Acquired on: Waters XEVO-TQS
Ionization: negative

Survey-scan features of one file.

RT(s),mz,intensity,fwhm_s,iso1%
475,234.282,1.9e7,41,-
475,233.258,1.7e7,37,-
475,230.376,1.7e7,43,-
475,236.780,1.4e7,22,-
475,159.425,6.9e6,10,-
477,258.231,8.7e6,22,-
477,156.351,6.1e6,69,-
479,179.340,1.5e7,82,-
479,227.046,7.4e6,12,-
481,157.312,8.8e6,49,-
481,179.404,5.9e6,18,-
485,257.654,3.1e7,20,-
485,136.819,3.0e7,37,-
485,230.824,2.9e7,37,-
485,136.627,2.9e7,84,-
485,257.334,2.9e7,12,-
485,230.760,2.8e7,41,-
485,322.966,2.6e7,18,-
485,322.902,2.5e7,14,-
485,253.876,2.2e7,57,-
485,312.721,2.2e7,8,-
485,257.910,2.1e7,31,-
485,231.081,1.9e7,41,-
485,258.038,1.7e7,29,-
485,312.913,1.6e7,41,-
485,312.849,1.6e7,35,-
485,313.233,1.5e7,10,-
485,312.977,1.3e7,53,-
485,324.374,1.3e7,12,-
485,324.310,1.3e7,16,-
485,160.193,9.9e6,55,-
487,257.718,2.9e7,16,-
487,136.499,2.4e7,71,-
487,257.782,2.4e7,24,-
487,235.179,2.4e7,39,-
487,253.812,2.4e7,24,-
487,257.846,2.2e7,47,-
487,257.974,2.0e7,31,-
487,324.502,1.9e7,67,-
487,476.245,1.9e7,12,-
